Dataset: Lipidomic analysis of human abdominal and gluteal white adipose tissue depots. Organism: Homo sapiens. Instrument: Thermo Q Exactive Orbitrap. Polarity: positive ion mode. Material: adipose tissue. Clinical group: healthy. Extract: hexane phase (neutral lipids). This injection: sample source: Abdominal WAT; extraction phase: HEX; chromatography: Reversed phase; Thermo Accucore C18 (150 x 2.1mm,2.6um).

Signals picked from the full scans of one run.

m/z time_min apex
830.7311 25.47 1.6e5
385.1791 25.47 1.5e5
709.8269 25.47 1.3e5
871.8106 25.52 1.2e6
313.2744 25.52 7.7e5
887.7878 25.52 1.6e5
404.3018 25.52 1.3e5
493.1234 25.52 1.1e5
442.3710 25.52 1.1e5
927.8369 25.56 9.8e5
835.7591 25.56 1.3e5
1035.8564 25.61 3.0e5
906.8880 25.61 2.2e5
951.8740 25.65 1.5e6
357.1479 25.65 4.3e5
925.8905 25.65 1.8e5
651.8684 25.65 1.7e5
772.2758 25.65 1.4e5
898.7368 25.70 1.5e5
681.4854 25.74 1.3e5
424.2038 25.74 1.1e5
1007.9008 25.79 1.6e6
1042.9768 25.79 5.7e5
953.8838 25.79 3.5e5
439.1516 25.79 1.2e5
261.1114 25.79 1.2e5
479.2632 25.79 1.2e5
255.1599 25.79 1.2e5
889.8078 25.79 1.2e5
439.8732 25.79 1.0e5
948.9297 25.83 5.4e5
974.9131 25.83 1.5e5
853.7280 25.88 7.6e5
827.7120 25.88 4.6e5
866.7797 25.88 1.1e5
684.8048 25.88 9.8e4
1187.0946 25.97 1.3e5
719.8563 25.97 1.2e5
981.8849 26.02 1.7e6
957.8282 26.02 3.6e5
997.8594 26.02 2.3e5
611.1868 26.02 2.0e5
253.1806 26.02 1.5e5
920.9032 26.06 1.7e6
925.8581 26.06 1.2e6
390.3229 26.11 1.0e5
1123.0760 26.15 1.3e5
1042.9768 26.20 5.6e5
1037.8902 26.20 4.1e5
1047.9319 26.20 2.4e5
1044.9854 26.20 2.4e5
1161.0787 26.20 1.4e5
750.7955 26.20 1.1e5
432.3334 26.20 9.6e4
1000.9661 26.24 1.6e5
960.9358 26.24 1.5e5
694.8342 26.29 8.7e4
879.7443 26.33 1.1e6
950.9134 26.33 7.7e5
905.7619 26.33 4.6e5
899.8430 26.33 3.1e5
955.8692 26.33 2.9e5
851.7146 26.33 2.7e5
897.7316 26.33 2.6e5
877.7296 26.33 2.5e5
826.7006 26.33 1.4e5
836.7355 26.33 1.1e5
894.8883 26.38 3.7e5
655.5727 26.38 1.0e5
926.8182 26.38 9.4e4
518.4072 26.38 9.2e4
773.2769 26.38 9.0e4
1011.8746 26.43 6.1e5
341.2332 26.43 8.8e4
777.8151 26.43 8.7e4
736.6110 26.47 1.1e5
282.2800 26.47 1.0e5
275.2013 26.47 8.8e4
446.3491 26.47 8.4e4
1030.9767 26.51 4.3e5
1035.9325 26.56 1.9e5
923.7454 26.56 1.3e5
974.9508 26.61 6.3e5
979.9057 26.61 4.5e5
969.8854 26.70 7.4e5
424.2038 26.70 1.1e5
855.8326 26.74 6.8e5
1004.9611 26.79 1.1e6
1009.9164 26.79 4.7e5
1173.0896 26.79 1.3e5
337.2743 26.79 1.0e5
809.7446 26.79 8.8e4
948.9348 26.84 7.0e5
953.8898 26.84 4.5e5
1151.1079 26.84 2.9e5
686.2036 26.84 1.8e5
868.8521 26.84 1.4e5
537.5374 26.84 1.4e5
1044.9927 26.88 1.5e6
1049.9482 26.88 5.1e5
